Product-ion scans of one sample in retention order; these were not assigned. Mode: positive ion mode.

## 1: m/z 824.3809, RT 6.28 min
212.1021 19
217.0819 12
229.1544 100
230.1582 16
288.1183 17
376.1491 14
440.2493 68
473.1669 18
491.1762 52
492.1756 10
534.2160 28
562.2128 36
563.2183 11
647.3074 16

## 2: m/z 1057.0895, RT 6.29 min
245.1129 100
246.1179 10
308.1947 5
342.1765 4
373.1756 13
583.3242 28
584.3245 10
682.3873 5
827.4264 32
828.4312 16
829.4280 6
891.5010 6
927.4890 4
1032.5974 5

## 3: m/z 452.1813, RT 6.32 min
120.0784 12
154.0829 10
196.0393 14
207.1080 9
217.1283 10
224.0397 11
229.1582 9
242.0467 9
251.1409 21
254.1459 9
339.0984 100
340.1060 12
341.0999 11
452.1796 56

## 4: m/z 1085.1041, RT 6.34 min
227.1060 9
344.1813 100
345.1857 21
409.2448 9
472.2392 9
537.3033 6
583.3227 25
584.3264 11
638.3508 11
848.4385 11
926.4962 33
927.4996 17
1032.6134 12
1033.6140 6

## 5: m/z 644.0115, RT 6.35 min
147.0764 8
167.0823 76
168.0826 8
177.1144 17
183.1489 16
185.0568 8
195.0769 100
229.1549 12
244.1293 8
245.0775 13
262.1023 24
353.1561 11
381.1588 12
641.2252 14

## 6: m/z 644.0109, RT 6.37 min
133.0849 17
147.0775 8
167.0814 47
177.1113 15
195.0758 100
196.0813 11
229.1538 16
262.1053 19
353.1618 17
381.1556 14
496.1807 15
641.2280 17
642.2636 9
644.0178 13

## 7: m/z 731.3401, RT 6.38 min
133.0883 16
169.1323 15
177.1129 18
197.1271 15
212.1041 18
229.1547 100
230.1608 17
245.1149 93
344.1839 21
437.1988 22
440.2503 22
534.2151 18
536.2745 23
583.3243 29

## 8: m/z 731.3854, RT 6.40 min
169.1308 16
229.1561 64
244.1291 18
245.1144 100
305.0950 15
338.1350 15
409.2053 18
437.2020 25
440.2499 19
441.2532 11
455.2627 16
536.2723 40
583.3226 41
584.3248 17

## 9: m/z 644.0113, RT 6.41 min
133.0859 23
167.0808 33
183.1519 14
185.0566 16
195.0759 100
229.1543 57
245.0798 17
262.1057 26
281.1531 14
381.1496 14
496.1812 15
641.2278 41
642.2300 24
644.0154 38

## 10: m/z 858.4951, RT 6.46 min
308.1992 4
342.1786 6
360.1914 4
376.2231 7
409.2455 5
473.2749 100
474.2798 31
475.2901 4
537.2974 4
572.3430 6
638.3485 7
639.3504 5
848.4551 5
849.4541 5

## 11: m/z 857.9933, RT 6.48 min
229.1548 6
244.1268 4
342.1830 8
360.1922 6
376.2199 7
409.2440 6
473.2754 100
474.2816 38
475.2837 6
572.3456 6
573.3477 4
638.3461 10
639.3539 5
848.4579 5

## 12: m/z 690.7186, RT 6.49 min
133.0860 36
177.1108 22
212.1049 15
227.0648 17
229.1545 62
245.1130 100
270.1084 15
298.1061 14
342.1808 12
406.1932 22
440.2455 16
534.2169 11
583.3243 19
584.3275 13

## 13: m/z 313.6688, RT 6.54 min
116.0717 9
123.1184 4
149.0666 3
167.1217 4
178.0664 3
181.0526 4
183.1465 4
205.0682 3
206.0566 24
207.0636 8
273.1338 100
274.1362 25
301.1297 14

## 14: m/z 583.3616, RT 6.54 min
133.0845 100
147.1031 24
173.0977 17
177.1115 62
183.1472 35
191.1289 23
211.1452 29
229.1600 17
231.1246 29
259.1199 37
326.2065 20
356.1693 15
509.2972 15
558.0217 20

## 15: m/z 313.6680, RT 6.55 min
116.0710 17
126.0570 3
178.0606 10
188.0472 5
205.0744 7
206.0550 26
217.0719 6
231.0857 4
231.1142 3
273.1332 100
274.1391 10
301.1276 11

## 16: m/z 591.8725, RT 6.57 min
124.0828 17
129.0921 15
133.0850 100
146.0919 14
147.1006 25
177.1119 72
183.1481 18
191.1249 17
211.1459 17
229.1543 20
230.1126 16
235.1535 15
244.1289 18
366.1678 39

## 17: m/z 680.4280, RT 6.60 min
117.0908 11
129.0901 12
133.0855 100
134.0907 13
147.1041 12
168.1068 11
177.1137 73
191.1253 15
211.1455 16
221.1371 19
229.1547 20
235.1558 12
244.1304 13
622.0345 13

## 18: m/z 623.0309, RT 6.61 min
133.0857 8
273.1340 13
331.9537 13
351.9584 9
393.9697 20
413.9753 14
415.9718 14
455.9861 20
475.9926 28
477.9879 40
540.0054 100
541.0066 11
558.0168 35
623.0307 97

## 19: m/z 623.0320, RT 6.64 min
133.0870 8
289.9439 9
331.9539 13
351.9591 9
393.9691 25
413.9764 12
415.9721 17
455.9864 17
475.9941 23
477.9883 35
540.0058 100
541.0071 12
558.0162 33
623.0302 100

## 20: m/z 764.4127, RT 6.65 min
133.0863 73
147.0993 28
176.0368 100
177.1130 61
200.1015 26
201.1208 38
219.0809 27
221.1399 28
229.1559 36
230.1162 33
244.0899 22
247.0738 64
264.0968 31
490.1611 64

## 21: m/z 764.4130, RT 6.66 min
129.0908 40
133.0868 100
147.1027 37
173.1171 33
176.0367 78
177.1103 91
200.1038 31
201.1222 45
229.1180 34
229.1576 43
244.1301 34
247.0749 79
264.1031 56
490.1597 47

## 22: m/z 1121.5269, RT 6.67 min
201.1099 3
211.1405 4
230.1144 4
245.1255 3
274.0934 3
583.3133 7
594.3262 13
595.3414 7
781.4758 3
926.5123 4
1104.5084 8
1105.4889 5
1105.5302 6
1121.5291 100

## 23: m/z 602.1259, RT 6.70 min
124.0803 12
129.0901 14
131.0715 12
133.0862 100
146.0940 17
147.1040 12
175.0970 15
177.1120 87
180.1081 10
191.1283 17
199.0963 13
202.1177 11
221.1386 15
239.1450 14

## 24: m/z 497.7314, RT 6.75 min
116.0716 100
133.0845 44
136.0764 82
152.0703 21
177.1137 22
233.1302 61
244.0925 54
248.0847 23
261.1565 19
262.1029 22
342.0921 33
359.1209 57
360.1262 19
461.1660 28

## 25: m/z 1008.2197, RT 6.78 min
176.0397 18
244.0956 12
247.0744 35
264.0999 21
274.0940 16
315.1368 12
375.1351 24
472.1444 12
490.1581 100
491.1654 32
575.2474 18
603.2458 36
716.3457 13
1008.2288 12

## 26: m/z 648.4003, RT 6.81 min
133.0856 100
134.0885 12
147.1020 18
168.1077 13
173.0996 18
173.1128 17
177.1131 72
191.1288 28
199.0956 14
221.1400 19
235.1542 18
244.1291 74
309.1807 20
611.3577 13

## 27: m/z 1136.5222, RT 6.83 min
284.1256 30
397.2064 61
398.2121 17
496.2774 42
542.3149 14
610.3201 29
709.3900 22
825.4327 57
826.4292 26
923.4045 81
924.4115 35
925.4199 15
1038.5347 19
1136.5247 100

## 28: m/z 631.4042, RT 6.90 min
102.0682 12
124.0816 12
129.0906 19
131.0721 11
131.0891 17
133.0858 100
146.0935 9
147.1009 21
173.1036 11
173.1156 12
177.1119 63
191.1269 13
221.1381 17
235.1532 10

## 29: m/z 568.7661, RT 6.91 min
133.0866 12
141.1020 13
155.0806 9
186.1232 100
201.1225 33
214.1184 21
266.1502 9
284.1241 66
285.1252 10
312.1543 27
330.1663 12
369.2130 21
397.2088 40
496.2766 14

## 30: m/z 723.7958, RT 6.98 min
129.0912 21
131.0887 11
133.0852 100
147.1011 22
153.1018 10
168.1089 11
173.0967 12
173.1168 10
177.1110 67
180.1067 9
191.1281 33
205.1451 10
221.1396 21
235.1540 18

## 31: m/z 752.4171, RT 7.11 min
129.1000 28
133.0862 100
147.1037 28
177.1114 80
191.1290 36
201.1224 49
229.1172 31
231.0804 71
244.0923 34
248.1067 29
298.1049 30
315.1317 29
359.1378 29
474.1648 66

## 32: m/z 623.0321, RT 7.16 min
133.0860 14
177.1125 7
331.9526 11
351.9603 10
393.9702 20
413.9761 12
415.9700 13
455.9884 20
475.9931 20
477.9895 39
540.0058 100
541.0106 11
558.0167 29
623.0320 93

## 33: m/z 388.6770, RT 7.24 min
136.0755 47
159.0753 17
185.0940 10
187.0733 6
197.1268 64
198.1301 8
203.1031 100
204.1051 7
207.1114 7
225.1207 10
261.1278 7
340.1536 7
366.1650 8
383.1900 7

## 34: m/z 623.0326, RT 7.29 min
133.0862 12
289.9426 8
331.9545 15
351.9604 7
393.9706 23
413.9770 13
415.9731 15
455.9878 20
475.9939 22
477.9902 39
540.0063 100
541.0078 14
558.0161 34
623.0316 100

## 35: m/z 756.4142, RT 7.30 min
129.0996 30
133.0857 100
176.0365 32
177.1127 66
191.1268 37
201.1228 37
215.1263 27
221.1371 22
229.1174 28
231.0815 28
244.0938 33
247.0772 30
473.2726 32
490.1604 35

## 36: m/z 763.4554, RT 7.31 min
129.0898 18
129.1011 24
133.0850 100
147.1003 30
177.1113 67
191.1311 34
199.0940 19
235.1543 19
244.1334 21
302.1512 47
305.1880 20
330.1484 81
331.1546 21
443.2335 36

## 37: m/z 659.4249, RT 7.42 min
117.0936 11
129.0920 27
131.0872 18
133.0866 100
134.0887 10
146.0938 14
147.1029 40
160.1086 11
177.1118 64
180.1060 16
191.1277 61
199.0940 10
221.1412 16
235.1517 27

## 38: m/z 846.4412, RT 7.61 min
119.0859 44
135.0814 20
147.0666 4
281.1389 15
415.2140 30
416.2147 6
437.1928 100
438.1992 5

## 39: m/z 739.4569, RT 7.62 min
133.0850 58
147.1044 13
176.0367 16
177.1113 32
219.0803 23
229.1520 24
247.0757 49
326.1552 14
332.1636 37
360.1581 39
361.1609 18
437.1961 100
438.1982 23
473.2805 13

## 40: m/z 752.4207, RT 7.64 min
129.1040 5
133.0857 15
177.1125 13
200.1039 6
201.1232 10
231.0785 13
244.0943 8
248.1065 8
284.1546 9
417.1786 27
437.1931 100
438.1954 31
439.2032 6
474.1665 11

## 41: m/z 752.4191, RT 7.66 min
129.0990 18
133.0844 30
147.1034 16
177.1130 28
201.1235 18
229.1181 20
231.0803 29
248.1079 22
284.1373 15
302.1664 15
417.1792 43
437.1938 100
438.1917 37
474.1623 25

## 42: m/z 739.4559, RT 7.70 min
129.1022 13
176.0382 33
218.1494 10
219.0800 18
242.1862 12
247.0747 100
248.0793 10
254.1488 10
332.1648 51
333.1673 11
360.1594 63
361.1611 9
365.2210 12
459.2276 12

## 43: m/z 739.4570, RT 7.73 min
129.1013 14
147.1100 8
176.0383 26
218.1492 11
219.0818 19
247.0747 100
248.0788 12
332.1638 61
333.1641 11
360.1594 71
361.1663 12
365.2190 12
385.2426 8
459.2280 11

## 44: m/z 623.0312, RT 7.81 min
289.9459 8
331.9538 12
351.9608 10
393.9703 18
413.9764 15
415.9708 13
455.9886 19
475.9919 23
477.9889 38
478.9890 5
540.0057 100
541.0085 11
558.0163 34
623.0319 99

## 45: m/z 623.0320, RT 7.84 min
289.9426 7
331.9532 10
351.9593 7
393.9707 23
413.9757 13
415.9734 15
455.9871 18
457.9857 7
475.9915 22
477.9884 39
540.0056 98
541.0087 12
558.0164 30
623.0300 100

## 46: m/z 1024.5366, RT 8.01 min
245.1144 37
295.1668 100
355.1613 29
373.1739 24
392.2154 85
393.2211 17
511.2989 38
539.2803 84
540.2894 27
583.3259 29
584.3309 28
652.3674 39
653.3643 30
780.4181 17

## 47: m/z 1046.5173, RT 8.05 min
183.1495 6
188.0652 7
229.1558 7
244.1273 6
245.1092 13
274.0890 6
296.1575 5
344.1879 5
455.2624 6
652.3654 5
842.2863 7
849.4150 5
904.3094 5
1046.5181 100

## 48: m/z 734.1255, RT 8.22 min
129.1010 25
218.1493 20
229.1559 13
231.0779 39
264.1800 13
272.1624 14
316.1692 45
344.1627 100
345.1662 14
347.1654 13
355.2680 13
365.2192 20
443.2328 13
626.4205 13

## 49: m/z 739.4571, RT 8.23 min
176.0395 37
177.1157 15
185.1631 11
229.1536 14
242.1863 16
247.0746 100
248.0738 12
254.1515 14
268.1705 12
314.1500 11
332.1632 47
360.1586 68
361.1698 13
478.2959 14

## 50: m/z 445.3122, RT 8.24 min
110.0979 5
136.0610 4
136.0829 4
155.1234 4
221.1703 5
237.0718 5
239.1928 5
248.1450 5
255.0821 5
286.1851 7
300.1158 5
429.2473 11
445.3131 100

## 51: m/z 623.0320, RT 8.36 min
289.9449 8
331.9533 14
351.9605 10
393.9703 21
413.9756 13
415.9728 15
455.9872 21
475.9933 25
477.9894 38
478.9874 6
540.0058 100
541.0083 11
558.0175 32
623.0322 97

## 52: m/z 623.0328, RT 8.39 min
289.9427 6
331.9548 10
351.9600 8
373.9653 7
393.9697 24
413.9759 12
415.9735 17
455.9875 21
475.9938 23
477.9891 38
540.0066 98
541.0095 11
558.0162 34
623.0323 100

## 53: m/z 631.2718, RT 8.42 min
130.0507 7
147.0776 9
159.0960 7
183.0936 29
184.0774 22
229.0969 100
229.1541 5
230.0957 18
231.1194 7
241.0844 8
258.1102 17
259.1165 10
356.1622 9
365.1260 6

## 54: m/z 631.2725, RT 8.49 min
102.0560 6
159.0925 8
183.0966 7
184.0759 21
185.1048 6
229.0976 100
230.1035 14
231.1136 5
241.0833 10
255.1578 5
257.0843 5
258.1082 7
276.1135 5
357.1523 7

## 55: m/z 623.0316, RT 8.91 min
289.9432 6
331.9542 14
351.9607 7
393.9708 26
413.9774 14
415.9743 13
455.9879 19
457.9870 6
475.9925 20
477.9888 34
540.0053 100
541.0087 11
558.0149 31
623.0317 88

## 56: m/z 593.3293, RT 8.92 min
132.1013 8
185.0871 6
200.1071 6
205.0883 7
230.0992 6
260.1618 7
264.1744 6
306.1662 6
310.3283 7
324.1296 7
368.3511 8
458.7951 7
583.3189 7
593.3324 100

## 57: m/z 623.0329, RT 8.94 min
289.9434 7
331.9546 12
351.9590 8
393.9702 24
413.9768 19
415.9718 14
455.9878 17
457.9831 8
475.9922 21
477.9900 32
540.0060 100
541.0061 11
558.0168 29
623.0322 91

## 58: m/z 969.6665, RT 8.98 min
118.0975 5
183.0899 5
233.1448 4
245.1364 4
280.9287 4
293.1072 4
329.1707 4
558.1801 4
967.6552 6
969.6688 100

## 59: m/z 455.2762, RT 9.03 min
109.1021 2
136.0346 2
166.0788 2
185.0712 4
190.1253 2
196.1389 2
198.1858 2
213.0677 5
226.1365 2
250.0416 2
261.0665 3
369.1259 11
370.1249 4
455.2769 100

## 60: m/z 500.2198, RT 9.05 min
132.1069 4
166.0789 5
171.0770 6
240.0839 5
249.0232 5
261.0684 11
271.1100 4
324.1356 6
369.1241 100
370.1277 37
424.1798 5
436.9713 5
461.2693 10
497.3313 6

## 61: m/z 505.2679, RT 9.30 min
123.1200 9
124.1122 22
136.0525 100
137.0554 6
138.0492 25
162.0670 4
164.0665 4
218.1337 5
294.1745 4
444.3511 5

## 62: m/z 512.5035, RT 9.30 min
102.0949 10
176.0553 4
228.2281 6
255.2274 4
255.2504 5
256.2629 100
257.2647 34
274.2733 13
283.2631 91
284.2667 16
293.1420 4
311.2927 7
383.1459 5
512.4996 58

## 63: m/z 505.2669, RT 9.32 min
107.0526 5
124.1130 25
136.0521 100
137.0547 8
138.0500 36
162.0695 9
218.1295 6
229.1523 4
276.1597 5
294.1631 5
336.1791 9
462.2795 4
486.3186 5
502.3054 4

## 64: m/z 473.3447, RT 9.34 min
103.0547 4
130.0512 3
131.0450 4
153.1219 4
183.0613 4
185.0824 13
186.1024 3
197.1053 3
197.1281 3
271.9933 3
315.1626 6
317.2777 3
345.0451 3
473.3433 100

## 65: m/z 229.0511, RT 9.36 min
107.0612 7
124.0856 15
125.0718 6
142.0675 5
144.0772 5
148.0865 13
171.0761 4
181.0966 11
183.0915 100
184.0929 5
188.1216 6
189.1182 7
190.1267 4
199.1507 4

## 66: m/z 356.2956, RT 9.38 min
97.1012 51
98.0351 52
115.0586 100
118.0798 48
119.0521 61
133.0676 94
183.0978 48
187.0829 63
235.1035 48
243.1411 43
340.0890 42

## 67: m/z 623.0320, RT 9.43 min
331.9531 13
351.9596 10
353.9563 7
393.9712 24
413.9769 14
415.9724 14
455.9876 20
457.9825 7
475.9937 26
477.9903 40
540.0067 100
541.0099 13
558.0179 33
623.0326 87

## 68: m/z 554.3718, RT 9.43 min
175.1329 11
197.1366 5
223.0684 8
233.1734 11
300.1704 5
317.1439 5
326.2072 8
355.0685 6
389.2518 11
497.2872 6
551.6306 6
552.3094 9
552.3733 6
554.3726 100

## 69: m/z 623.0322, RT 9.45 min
289.9424 6
331.9552 11
351.9588 8
393.9713 22
413.9771 14
415.9716 13
455.9885 21
457.9803 6
475.9940 20
477.9887 37
540.0052 100
541.0093 13
558.0169 34
623.0330 98

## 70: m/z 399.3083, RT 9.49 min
115.9641 2
142.0777 2
145.0273 2
159.0854 2
194.1034 2
213.0548 4
231.1294 2
263.0577 2
291.1689 8
336.2270 11
337.2338 3
381.2031 2
397.2871 3
399.3075 100

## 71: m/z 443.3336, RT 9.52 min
111.0837 2
141.1357 2
165.0715 2
197.1349 2
213.0648 4
240.1030 2
253.0405 2
253.9989 2
266.1258 12
269.1025 2
310.1245 6
311.1263 3
338.3109 2
443.3335 100

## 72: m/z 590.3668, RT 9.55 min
234.1482 12
244.1373 16
262.1440 21
280.1545 32
310.3097 17
358.1978 11
418.2196 16
470.3244 16
530.3464 32
531.3476 14
587.5491 56
588.3500 9
588.5526 43
590.3666 100

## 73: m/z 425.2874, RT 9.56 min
145.0667 1
149.0248 1
171.0867 2
191.1139 1
191.1736 2
231.0183 1
232.9998 3
247.0148 4
251.0782 3
324.3280 16
363.2052 2
423.1855 2
423.2762 2
425.2860 100

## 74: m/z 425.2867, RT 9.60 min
109.1062 2
155.0715 2
157.1300 2
171.0102 2
191.1798 2
231.0163 2
232.9974 2
265.0675 3
267.0679 2
311.1407 3
324.3261 12
341.1976 2
362.1626 2
425.2861 100

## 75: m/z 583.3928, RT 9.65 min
117.0940 14
167.0587 12
233.1766 12
235.1262 10
307.2014 13
331.2106 15
389.2533 16
409.2755 10
421.2488 31
447.2900 22
521.4027 10
558.0251 31
581.4194 10
583.3923 100

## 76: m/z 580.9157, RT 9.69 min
117.0921 98
173.0912 30
175.1346 33
233.1761 48
299.0600 33
313.1995 34
331.2065 34
389.2469 77
447.2939 100
505.3332 61
506.3340 30
521.3951 35
563.3698 36
579.3677 30

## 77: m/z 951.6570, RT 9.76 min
157.1232 4
158.1245 3
189.1106 2
229.1312 2
287.1329 2
295.1078 2
349.2741 2
467.0166 2
949.6295 3
951.6581 100

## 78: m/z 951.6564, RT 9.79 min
182.0530 2
474.2432 2
643.3125 2
951.6580 100

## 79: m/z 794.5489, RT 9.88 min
132.1038 14
136.0614 8
439.2004 8
495.2632 64
496.2702 18
551.3286 100
552.3315 29
553.3382 8
607.3909 88
608.3965 34
609.4004 8
663.4512 60
664.4536 27
665.4727 8

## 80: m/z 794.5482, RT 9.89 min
132.1013 21
439.2028 13
440.2055 5
495.2651 71
496.2703 29
551.3268 100
552.3301 45
553.3322 9
607.3912 82
608.3969 38
609.3983 9
663.4518 63
664.4564 25
665.4619 5

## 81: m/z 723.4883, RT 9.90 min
439.2038 8
495.2659 46
496.2689 15
551.3276 47
552.3307 19
607.3903 36
608.3948 16
609.3989 3
663.4521 19
664.4588 7
685.4347 100
686.4396 30

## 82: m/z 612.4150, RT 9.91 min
117.0922 10
175.1343 8
233.1727 13
255.1612 9
291.2166 10
294.1327 8
308.1489 17
331.2110 8
389.2501 17
447.2919 19
448.2937 11
505.3355 10
561.3607 8
612.4127 100

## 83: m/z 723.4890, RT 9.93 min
439.2025 8
440.2068 3
495.2651 47
496.2690 14
551.3275 47
552.3306 17
607.3908 37
608.3940 14
609.3955 3
663.4526 21
664.4575 8
685.4352 100
686.4382 26

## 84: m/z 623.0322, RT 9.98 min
289.9442 7
331.9536 10
351.9587 9
353.9562 6
393.9700 23
413.9765 12
415.9716 15
455.9853 21
475.9930 20
477.9890 42
540.0052 100
541.0082 12
558.0171 29
623.0333 98

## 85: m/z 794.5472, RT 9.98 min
132.1023 23
136.0635 3
439.2030 5
495.2659 67
496.2693 21
551.3284 100
552.3306 37
553.3343 8
607.3901 100
608.3944 41
609.3979 8
663.4531 72
664.4552 30
665.4594 7

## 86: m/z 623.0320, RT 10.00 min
289.9430 5
331.9547 9
351.9603 6
353.9541 6
393.9718 21
413.9766 11
415.9716 13
455.9860 16
475.9945 19
477.9899 33
540.0059 95
541.0071 12
558.0161 29
623.0312 100

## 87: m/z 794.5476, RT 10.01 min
132.1019 24
439.2031 14
495.2655 70
496.2670 26
551.3283 100
552.3320 33
553.3293 4
607.3893 97
608.3946 38
609.3948 8
663.4535 61
664.4548 32
665.4593 7

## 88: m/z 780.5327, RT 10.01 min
118.0859 21
439.2056 12
440.2069 8
495.2651 96
496.2706 23
551.3282 100
552.3320 38
553.3363 7
607.3903 94
608.3946 40
609.3981 11
663.4535 58
664.4547 27
665.4513 9

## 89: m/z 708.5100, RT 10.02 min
244.1330 7
439.2021 13
495.2668 100
496.2740 28
497.2729 11
551.3262 86
552.3375 37
553.3344 8
607.3893 72
608.3918 24
609.3995 6
663.4566 41
664.4525 13
665.4586 10

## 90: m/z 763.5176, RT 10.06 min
98.0729 9
100.0774 4
101.0718 100
101.1121 6
102.0716 4
102.0925 21
103.1235 5
244.1325 4
495.2629 14
551.3250 17
552.3325 6
607.3866 10
608.3898 4
663.4568 5

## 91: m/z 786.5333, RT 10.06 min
105.0715 3
124.0873 100
125.0826 31
127.0844 3
495.2628 17
496.2731 4
551.3277 19
552.3324 8
553.3373 3
607.3918 11
608.3979 8
663.4567 10

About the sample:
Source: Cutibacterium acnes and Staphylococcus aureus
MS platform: maXis
Preparation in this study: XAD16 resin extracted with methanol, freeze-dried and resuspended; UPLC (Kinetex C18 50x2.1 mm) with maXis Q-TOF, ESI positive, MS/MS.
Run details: extract: methanol-water (4:1); medium: BHI with XAD16; strain: KPA171202 and JE2; treatment: coculture; setting: anaerobic; method: C18 reversed phase, maXis Q-TOF, ESI positive; material: culture XAD16 extract
Title: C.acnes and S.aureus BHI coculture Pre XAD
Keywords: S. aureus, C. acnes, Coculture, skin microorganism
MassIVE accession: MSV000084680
